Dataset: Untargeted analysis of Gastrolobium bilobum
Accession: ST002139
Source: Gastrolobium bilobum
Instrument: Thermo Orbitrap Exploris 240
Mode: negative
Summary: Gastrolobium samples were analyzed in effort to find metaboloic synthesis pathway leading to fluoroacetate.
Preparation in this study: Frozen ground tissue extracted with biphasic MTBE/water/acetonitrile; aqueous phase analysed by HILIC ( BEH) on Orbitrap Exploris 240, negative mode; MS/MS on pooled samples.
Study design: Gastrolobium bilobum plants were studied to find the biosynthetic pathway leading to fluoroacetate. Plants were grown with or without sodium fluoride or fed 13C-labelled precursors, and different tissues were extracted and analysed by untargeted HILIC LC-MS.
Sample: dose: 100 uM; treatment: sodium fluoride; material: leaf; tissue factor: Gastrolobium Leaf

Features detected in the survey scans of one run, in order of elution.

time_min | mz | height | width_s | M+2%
1.10 | 113.9915 | 1.7e5 | 1 | -
1.10 | 492.3140 | 7.2e4 | 1 | -
1.10 | 60.9931 | 6.8e4 | 3 | -
1.11 | 236.0413 | 2.6e5 | 7 | -
1.11 | 206.1033 | 1.2e5 | 1 | -
1.11 | 211.0936 | 9.6e4 | 3 | -
1.11 | 478.1072 | 7.0e4 | 1 | -
1.11 | 102.0196 | 1.1e5 | 2 | -
1.11 | 68.9958 | 5.9e4 | 1 | -
1.12 | 263.0408 | 2.5e5 | 3 | -
1.12 | 294.0283 | 8.9e4 | 3 | -
1.12 | 281.0515 | 3.8e5 | 2 | -
1.12 | 433.2079 | 1.5e5 | 3 | -
1.12 | 307.0670 | 8.7e4 | 1 | -
1.12 | 449.2028 | 6.1e4 | 2 | -
1.12 | 194.9243 | 6.0e4 | 2 | -
1.12 | 190.8425 | 6.0e4 | 3 | -
1.12 | 163.0248 | 2.0e5 | 6 | -
1.12 | 337.0776 | 1.2e5 | 3 | -
1.12 | 551.2712 | 1.1e5 | 2 | -
1.13 | 296.9815 | 9.1e4 | 5 | -
1.13 | 365.0732 | 8.2e4 | 3 | -
1.13 | 291.0356 | 6.8e4 | 2 | -
1.13 | 309.0464 | 1.2e5 | 3 | -
1.13 | 161.0821 | 1.0e5 | 3 | -
1.13 | 88.0040 | 9.7e4 | 6 | -
1.13 | 146.0346 | 6.5e4 | 4 | -
1.13 | 175.0611 | 2.7e5 | 3 | -
1.13 | 325.0777 | 1.4e5 | 1 | -
1.13 | 321.0464 | 1.3e5 | 1 | -
1.13 | 304.0288 | 9.5e4 | 4 | -
1.13 | 383.0806 | 7.9e4 | 2 | -
1.13 | 191.0561 | 5.3e4 | 1 | -
1.14 | 242.0670 | 1.9e5 | 3 | -
1.14 | 434.0940 | 1.8e5 | 2 | -
1.14 | 292.0311 | 1.3e5 | 4 | -
1.14 | 228.0838 | 9.4e4 | 3 | -
1.14 | 191.0143 | 5.8e4 | 2 | -
1.14 | 287.1501 | 4.5e5 | 2 | -
1.14 | 280.0311 | 1.8e5 | 5 | -
1.14 | 272.9436 | 1.3e5 | 3 | -
1.14 | 100.0041 | 8.5e4 | 4 | -
1.14 | 311.1688 | 8.3e4 | 5 | -
1.14 | 233.9361 | 7.4e4 | 1 | -
1.14 | 450.1982 | 7.0e4 | 1 | -
1.14 | 257.9865 | 5.8e4 | 1 | -
1.14 | 229.9970 | 4.0e5 | 7 | -
1.14 | 215.0924 | 1.9e5 | 2 | -
1.14 | 250.0027 | 1.5e5 | 3 | -
1.14 | 331.9479 | 1.4e5 | 4 | -
1.14 | 68.0016 | 1.2e5 | 1 | -
1.14 | 87.0088 | 6.8e4 | 3 | -
1.14 | 257.0780 | 5.5e4 | 2 | -
1.14 | 390.8707 | 5.2e4 | 2 | -
1.14 | 356.0128 | 1.4e5 | 5 | -
1.14 | 405.0064 | 1.0e5 | 1 | -
1.15 | 307.9347 | 1.3e5 | 5 | -
1.15 | 100.9336 | 2.5e5 | 7 | -
1.15 | 270.9460 | 9.8e4 | 2 | -
1.15 | 256.0198 | 6.2e5 | 6 | -
1.15 | 181.0508 | 7.2e4 | 1 | -
1.15 | 244.0587 | 6.4e4 | 3 | -
1.15 | 554.9964 | 8.9e4 | 4 | -
1.15 | 237.0331 | 7.0e4 | 3 | -
1.15 | 231.9240 | 6.9e4 | 6 | -
1.16 | 333.0939 | 6.7e4 | 3 | -
1.16 | 359.0607 | 6.0e4 | 1 | -
1.16 | 144.9235 | 3.0e5 | 7 | -
1.16 | 302.0454 | 9.9e4 | 2 | -
1.16 | 129.9758 | 8.1e4 | 7 | -
1.16 | 351.0570 | 2.0e5 | 2 | -
1.16 | 245.0070 | 1.2e5 | 2 | -
1.16 | 246.0722 | 8.6e4 | 3 | -
1.16 | 307.0175 | 1.6e5 | 6 | -
1.16 | 400.9449 | 1.3e5 | 4 | -
1.16 | 61.9894 | 7.3e4 | 1 | -
1.16 | 322.9887 | 5.8e4 | 1 | -
1.16 | 403.0995 | 5.6e4 | 1 | -
1.16 | 224.8035 | 5.5e4 | 1 | -
1.16 | 228.9997 | 2.5e5 | 6 | -
1.16 | 383.9906 | 1.3e5 | 2 | -
1.16 | 317.0879 | 9.7e4 | 2 | -
1.16 | 196.0544 | 9.4e4 | 4 | -
1.16 | 226.0124 | 9.3e4 | 4 | -
1.16 | 159.0300 | 8.7e4 | 3 | -
1.16 | 200.0566 | 5.3e4 | 3 | -
1.17 | 128.9596 | 1.4e5 | 13 | -
1.17 | 219.0076 | 7.1e4 | 2 | -
1.17 | 112.9836 | 6.4e4 | 11 | -
1.17 | 173.9261 | 2.1e5 | 9 | -
1.17 | 311.0498 | 2.0e5 | 2 | -
1.17 | 418.0823 | 1.4e5 | 3 | -
1.17 | 340.9214 | 1.1e5 | 4 | -
1.17 | 227.0543 | 1.0e5 | 3 | -
1.17 | 410.9742 | 6.0e4 | 1 | -
1.17 | 149.0455 | 4.9e5 | 6 | -
1.17 | 407.0520 | 2.1e5 | 3 | -
1.17 | 129.9364 | 1.1e5 | 6 | -
1.17 | 321.0828 | 7.5e4 | 4 | -
1.17 | 190.8424 | 6.4e4 | 1 | -
1.17 | 254.0425 | 5.7e4 | 2 | -
1.17 | 342.9871 | 2.3e5 | 3 | -
1.17 | 391.1362 | 2.1e5 | 2 | -
1.17 | 388.9925 | 1.2e5 | 2 | -
1.17 | 360.9981 | 9.5e4 | 3 | -
1.17 | 291.0835 | 8.8e4 | 3 | -
1.17 | 209.0667 | 5.4e4 | 3 | -
1.17 | 82.9719 | 5.3e4 | 3 | -
1.18 | 280.0423 | 5.0e5 | 3 | -
1.18 | 254.0293 | 1.5e5 | 5 | -
1.18 | 327.0236 | 9.5e4 | 3 | -
1.18 | 131.0349 | 7.8e4 | 7 | -
1.18 | 289.9242 | 7.1e4 | 3 | -
1.18 | 150.0489 | 6.1e4 | 5 | -
1.18 | 227.0590 | 1.1e5 | 1 | -
1.18 | 253.9928 | 7.8e4 | 2 | -
1.18 | 182.9705 | 5.6e4 | 4 | -
1.18 | 181.0507 | 5.4e4 | 2 | -
1.18 | 347.0984 | 8.5e4 | 1 | -
1.19 | 325.1141 | 3.3e5 | 3 | -
1.19 | 147.0663 | 2.8e5 | 4 | -
1.19 | 337.0189 | 1.1e5 | 4 | -
1.19 | 328.0787 | 4.5e5 | 2 | -
1.19 | 323.0233 | 9.2e4 | 6 | -
1.19 | 308.0739 | 7.3e4 | 2 | -
1.19 | 145.9417 | 6.5e4 | 5 | -
1.20 | 342.1042 | 3.9e5 | 2 | -
1.20 | 272.0260 | 3.7e5 | 6 | -
1.20 | 436.8747 | 8.7e4 | 6 | -
1.20 | 57.9757 | 5.6e4 | 4 | -
1.20 | 207.9186 | 2.4e5 | 6 | -
1.20 | 294.0467 | 9.8e4 | 2 | -
1.20 | 68.9958 | 7.4e4 | 6 | -
1.20 | 315.0855 | 6.3e4 | 2 | -
1.20 | 185.0222 | 9.4e4 | 3 | -
1.20 | 126.9050 | 6.0e4 | 6 | -
1.21 | 221.0455 | 7.0e4 | 1 | -
1.21 | 253.0314 | 2.4e5 | 8 | -
1.21 | 425.1950 | 1.4e5 | 2 | -
1.21 | 212.0412 | 1.2e5 | 4 | -
1.21 | 124.9840 | 8.0e4 | 2 | -
1.21 | 234.0619 | 6.0e4 | 2 | -
1.21 | 112.0121 | 5.7e4 | 1 | -
1.21 | 146.9660 | 4.2e5 | 5 | -
1.21 | 240.9021 | 7.2e4 | 3 | -
1.22 | 216.8770 | 6.5e5 | 5 | -
1.22 | 84.0091 | 3.5e5 | 2 | -
1.22 | 243.8992 | 2.5e5 | 4 | -
1.22 | 474.2345 | 1.3e5 | 2 | -
1.22 | 186.8976 | 1.1e5 | 5 | -
1.22 | 241.8990 | 6.3e5 | 4 | -
1.22 | 444.1721 | 9.5e4 | 2 | -
1.22 | 447.0932 | 8.1e4 | 1 | -
1.22 | 503.2114 | 7.2e4 | 2 | -
1.22 | 192.9110 | 5.6e4 | 1 | -
1.22 | 259.0289 | 1.7e5 | 3 | -
1.22 | 275.0522 | 8.4e4 | 2 | -
1.22 | 325.1505 | 8.1e4 | 4 | -
1.22 | 168.8872 | 7.0e4 | 4 | -
1.22 | 268.0050 | 6.5e4 | 2 | -
1.22 | 485.1299 | 5.4e4 | 1 | -
1.23 | 215.8804 | 7.3e4 | 2 | -
1.23 | 239.9034 | 6.5e4 | 5 | -
1.23 | 89.0244 | 5.0e5 | 6 | -
1.23 | 102.9488 | 1.1e5 | 11 | -
1.23 | 479.1606 | 9.3e4 | 2 | -
1.23 | 68.9957 | 7.6e4 | 1 | -
1.23 | 188.8614 | 9.3e4 | 3 | -
1.23 | 466.1932 | 8.0e4 | 4 | -
1.23 | 408.1511 | 7.9e4 | 2 | -
1.23 | 388.0921 | 7.6e4 | 3 | -
1.23 | 189.9315 | 1.4e5 | 7 | -
1.23 | 451.1376 | 8.1e4 | 2 | -
1.23 | 159.8868 | 6.2e4 | 6 | -
1.23 | 285.9085 | 5.4e4 | 4 | -
1.24 | 478.1567 | 4.0e5 | 2 | -
1.24 | 461.1666 | 3.1e5 | 2 | -
1.24 | 258.9159 | 1.2e5 | 5 | -
1.24 | 245.8948 | 9.4e4 | 4 | -
1.24 | 331.1039 | 7.4e4 | 1 | -
1.24 | 449.2029 | 6.3e4 | 2 | -
1.24 | 245.9842 | 1.4e5 | 7 | -
1.24 | 263.0400 | 1.0e5 | 6 | -
1.24 | 254.0017 | 8.6e4 | 2 | -
1.24 | 547.1572 | 7.3e4 | 3 | -
1.24 | 377.1089 | 7.2e4 | 3 | -
1.24 | 171.9469 | 6.7e4 | 2 | -
1.24 | 394.0991 | 6.7e4 | 2 | -
1.24 | 224.9088 | 1.6e5 | 5 | -
1.24 | 212.8847 | 1.4e5 | 5 | -
1.24 | 192.9287 | 1.3e5 | 8 | -
1.24 | 233.9297 | 9.9e4 | 3 | -
1.24 | 316.7391 | 9.3e4 | 3 | -
1.24 | 213.8831 | 6.9e4 | 3 | -
1.24 | 520.1676 | 5.9e4 | 1 | -
1.24 | 503.1769 | 5.8e4 | 1 | -
1.24 | 378.1043 | 5.7e4 | 1 | -
1.24 | 311.1348 | 5.2e4 | 2 | -
1.24 | 506.1879 | 1.6e5 | 2 | -
1.24 | 323.1349 | 7.8e4 | 4 | -
1.24 | 209.0666 | 5.4e4 | 4 | -
1.25 | 111.0088 | 3.7e5 | 2 | -
1.25 | 281.0514 | 3.5e5 | 4 | -
1.25 | 180.8997 | 1.4e5 | 4 | -
1.25 | 91.0100 | 1.1e5 | 1 | -
1.25 | 450.1979 | 2.8e5 | 3 | -
1.25 | 489.1978 | 9.0e4 | 2 | -
1.25 | 349.8670 | 8.7e4 | 3 | -
1.25 | 168.9894 | 5.6e4 | 3 | -
1.25 | 568.2609 | 1.3e5 | 1 | -
1.25 | 551.2710 | 1.2e5 | 2 | -
1.25 | 182.8967 | 7.0e4 | 3 | -
1.25 | 289.0014 | 6.1e4 | 2 | -
1.25 | 189.0768 | 4.3e5 | 2 | -
1.25 | 338.8593 | 6.1e4 | 2 | -
1.26 | 336.8588 | 1.5e5 | 5 | -
1.26 | 146.9234 | 9.1e4 | 7 | -
1.26 | 366.8570 | 8.0e4 | 6 | -
1.26 | 179.0384 | 6.8e4 | 4 | -
1.26 | 194.9243 | 5.8e4 | 4 | -
1.26 | 172.8678 | 5.8e4 | 3 | -
1.26 | 190.8586 | 5.4e4 | 5 | -
1.26 | 155.8742 | 1.9e5 | 14 | -
1.26 | 197.8898 | 1.8e5 | 4 | -
1.26 | 170.8709 | 9.5e4 | 3 | -
1.26 | 68.9958 | 8.3e4 | 2 | -
1.26 | 434.2113 | 8.0e4 | 3 | -
1.26 | 423.1790 | 6.4e4 | 2 | -
1.26 | 451.2015 | 7.5e4 | 2 | -
1.26 | 386.8413 | 1.5e5 | 3 | -
1.26 | 361.1110 | 9.8e4 | 5 | -
1.27 | 340.8366 | 7.9e4 | 2 | -
1.27 | 199.8868 | 7.0e4 | 5 | -
1.27 | 456.1721 | 6.3e4 | 2 | -
1.27 | 188.9492 | 5.5e4 | 2 | -
1.27 | 359.1115 | 2.9e5 | 3 | -
1.27 | 437.1274 | 2.0e5 | 3 | -
1.27 | 161.0819 | 1.5e5 | 3 | -
1.27 | 250.0429 | 9.2e4 | 1 | -
1.27 | 369.1403 | 6.1e5 | 3 | -
1.27 | 371.0652 | 5.2e4 | 2 | -
1.27 | 191.9321 | 5.6e4 | 5 | -
1.28 | 348.8591 | 5.6e4 | 2 | -
1.28 | 103.0037 | 5.2e5 | 1 | -
1.28 | 364.8733 | 5.7e4 | 4 | -
1.28 | 345.9869 | 5.3e4 | 2 | -
1.28 | 310.0610 | 5.8e5 | 2 | -
1.28 | 308.0624 | 8.8e4 | 4 | -
1.28 | 441.1615 | 3.6e5 | 1 | -
1.28 | 157.8719 | 1.0e5 | 14 | -
1.28 | 185.0067 | 8.8e4 | 4 | -
1.28 | 427.1453 | 6.2e4 | 2 | -
1.28 | 360.0549 | 3.9e5 | 2 | -
1.28 | 284.0356 | 2.4e5 | 3 | -
1.28 | 118.9926 | 1.8e5 | 12 | -
1.29 | 327.0569 | 7.5e4 | 2 | -
1.29 | 448.1542 | 7.3e4 | 2 | -
1.29 | 361.0890 | 5.9e4 | 3 | -
1.29 | 410.0516 | 1.1e5 | 1 | -
1.29 | 379.8644 | 5.4e4 | 1 | -
1.29 | 301.0153 | 5.0e5 | 3 | -
1.29 | 120.0315 | 1.6e5 | 1 | -
1.29 | 273.0018 | 1.4e5 | 2 | -
1.29 | 201.9969 | 1.2e5 | 3 | -
1.29 | 172.9543 | 6.5e4 | 4 | -
1.30 | 216.9441 | 6.5e5 | 4 | -
1.30 | 257.9474 | 2.2e5 | 3 | -
1.30 | 362.8746 | 1.7e5 | 5 | -
1.30 | 519.1718 | 1.2e5 | 2 | -
1.30 | 283.0420 | 1.1e5 | 2 | -
1.30 | 68.9958 | 8.7e4 | 4 | -
1.30 | 281.0090 | 6.3e4 | 2 | -
1.30 | 427.1817 | 5.8e4 | 1 | -
1.30 | 277.0201 | 5.4e4 | 2 | -
1.30 | 350.0730 | 5.5e5 | 2 | -
1.30 | 291.0359 | 2.6e5 | 3 | -
1.30 | 233.9356 | 2.4e5 | 4 | -
1.30 | 388.8901 | 1.5e5 | 2 | -
1.30 | 216.9155 | 1.2e5 | 2 | -
1.30 | 199.9418 | 1.1e5 | 3 | -
1.30 | 436.0732 | 9.8e4 | 2 | -
1.30 | 298.0498 | 8.0e4 | 3 | -
1.30 | 258.0312 | 6.5e4 | 2 | -
1.30 | 243.0120 | 5.4e4 | 3 | -
1.30 | 288.9653 | 4.8e5 | 2 | -
1.30 | 73.0295 | 4.4e5 | 2 | -
1.30 | 214.9178 | 2.1e5 | 2 | -
1.30 | 231.0121 | 1.6e5 | 2 | -
1.30 | 274.9497 | 1.4e5 | 2 | -
1.30 | 235.9185 | 9.8e4 | 2 | -
1.30 | 302.0187 | 8.6e4 | 1 | -
1.30 | 287.9576 | 8.6e4 | 2 | -
1.30 | 374.8744 | 5.7e4 | 3 | -
1.30 | 235.0460 | 5.4e4 | 1 | -
1.30 | 478.1567 | 2.1e5 | 1 | -
1.30 | 505.2292 | 1.4e5 | 2 | -
1.31 | 297.0464 | 4.7e5 | 4 | -
1.31 | 433.2080 | 3.1e5 | 2 | -
1.31 | 257.0280 | 2.3e5 | 2 | -
1.31 | 461.1666 | 1.9e5 | 1 | -
1.31 | 208.9123 | 1.4e5 | 4 | -
1.31 | 284.9316 | 7.8e4 | 5 | -
1.31 | 218.9444 | 6.2e4 | 4 | -
1.31 | 234.7614 | 5.4e4 | 4 | -
1.31 | 59.0138 | 5.9e5 | 2 | -
1.31 | 93.0079 | 4.8e5 | 13 | -
1.31 | 192.8996 | 1.3e5 | 4 | -
1.31 | 226.8012 | 7.8e4 | 5 | -
1.31 | 243.9317 | 7.5e4 | 3 | -
1.31 | 326.9211 | 5.6e4 | 2 | -
1.31 | 423.1791 | 5.2e4 | 1 | -
1.31 | 277.8609 | 1.6e5 | 2 | -
1.31 | 279.8580 | 1.5e5 | 2 | -
1.31 | 533.1875 | 1.0e5 | 1 | -
1.31 | 310.9473 | 9.8e4 | 3 | -
1.31 | 178.8152 | 8.6e4 | 5 | -
1.31 | 451.1374 | 7.7e4 | 1 | -
1.31 | 206.9153 | 3.8e5 | 4 | -
1.31 | 241.8842 | 1.4e5 | 2 | -
1.31 | 315.8847 | 7.4e4 | 4 | -
1.32 | 261.8925 | 1.7e5 | 2 | -
1.32 | 259.8162 | 1.4e5 | 2 | -
1.32 | 242.8921 | 1.4e5 | 3 | -
1.32 | 297.8690 | 1.2e5 | 2 | -
1.32 | 296.9306 | 1.0e5 | 2 | -
1.32 | 244.8890 | 9.4e4 | 3 | -
1.32 | 227.0553 | 8.8e4 | 2 | -
1.32 | 232.7638 | 7.1e4 | 3 | -
1.32 | 251.9996 | 6.3e4 | 2 | -
1.32 | 272.0259 | 5.5e4 | 3 | -
1.32 | 161.0091 | 2.5e5 | 2 | -
1.32 | 245.1295 | 2.1e5 | 1 | -
1.32 | 269.9110 | 1.2e5 | 4 | -
1.32 | 243.8811 | 9.9e4 | 2 | -
1.32 | 197.8079 | 8.7e4 | 2 | -
1.32 | 317.8818 | 5.6e4 | 2 | -
1.32 | 255.8222 | 4.6e5 | 2 | -
1.32 | 257.8192 | 4.3e5 | 2 | -
1.32 | 186.0560 | 1.9e5 | 2 | -
1.32 | 291.1351 | 1.9e5 | 1 | -
1.32 | 381.0311 | 9.3e4 | 3 | -
1.32 | 288.9290 | 8.5e4 | 2 | -
1.32 | 366.8571 | 7.3e4 | 4 | -
1.32 | 168.8362 | 5.7e4 | 4 | -
1.32 | 228.8763 | 5.4e4 | 3 | -
1.32 | 283.0307 | 1.9e5 | 2 | -
1.32 | 263.8895 | 1.3e5 | 2 | -
1.32 | 185.9262 | 1.0e5 | 6 | -
1.32 | 299.8661 | 9.9e4 | 2 | -
1.32 | 195.8108 | 9.1e4 | 2 | -
1.32 | 229.8656 | 6.1e4 | 2 | -
1.32 | 261.9418 | 5.9e4 | 3 | -
1.33 | 475.1821 | 3.6e5 | 2 | -
1.33 | 159.0299 | 3.4e5 | 2 | -
1.33 | 252.0724 | 1.3e5 | 2 | -
1.33 | 227.8686 | 9.8e4 | 2 | -
1.33 | 547.2036 | 7.9e4 | 1 | -
1.33 | 219.9185 | 5.4e4 | 4 | -
1.33 | 175.0248 | 1.4e5 | 2 | -
1.33 | 353.1091 | 9.9e4 | 2 | -
1.33 | 197.8522 | 5.4e4 | 3 | -
1.33 | 136.8631 | 4.8e5 | 8 | -
1.33 | 492.1723 | 2.4e5 | 2 | -
1.33 | 314.1094 | 2.3e5 | 2 | -
1.33 | 297.1191 | 2.1e5 | 2 | -
1.33 | 370.0993 | 1.5e5 | 2 | -
1.33 | 205.9942 | 1.4e5 | 3 | -
1.33 | 287.0903 | 1.0e5 | 1 | -
1.33 | 177.0629 | 6.0e4 | 1 | -
1.33 | 159.8868 | 5.6e4 | 3 | -
1.33 | 172.8304 | 5.3e4 | 3 | -
1.33 | 224.0048 | 3.3e5 | 3 | -
1.33 | 427.1611 | 1.6e5 | 1 | -
1.33 | 138.8602 | 1.0e5 | 6 | -
1.33 | 227.0588 | 8.5e4 | 1 | -
1.33 | 170.8333 | 8.4e4 | 4 | -
1.33 | 275.0021 | 6.6e4 | 3 | -
1.33 | 68.0142 | 6.3e4 | 2 | -
1.33 | 254.0327 | 6.3e4 | 4 | -
1.33 | 164.0717 | 5.4e4 | 2 | -
1.34 | 242.0154 | 5.7e5 | 4 | -
1.34 | 293.0127 | 2.1e5 | 3 | -
1.34 | 505.1564 | 7.9e4 | 1 | -
1.34 | 176.8174 | 5.6e4 | 9 | -
1.34 | 356.0129 | 5.3e4 | 4 | -
1.34 | 328.1250 | 1.0e5 | 1 | -
1.34 | 492.1368 | 9.6e4 | 2 | -
1.34 | 190.0802 | 8.6e4 | 2 | -
1.34 | 348.8589 | 7.8e4 | 4 | -
1.34 | 216.9935 | 6.9e4 | 4 | -
1.34 | 202.9286 | 1.6e5 | 6 | -
1.34 | 159.8786 | 5.3e4 | 3 | -
1.34 | 146.9659 | 1.3e5 | 2 | -
1.34 | 311.1349 | 1.1e5 | 2 | -
1.34 | 208.0615 | 9.2e4 | 2 | -
1.34 | 401.1454 | 5.3e4 | 1 | -
1.35 | 437.1221 | 2.6e5 | 1 | 41
1.35 | 214.9964 | 2.3e5 | 4 | -
1.35 | 185.8657 | 2.1e5 | 3 | -
1.35 | 224.8035 | 1.1e5 | 5 | -
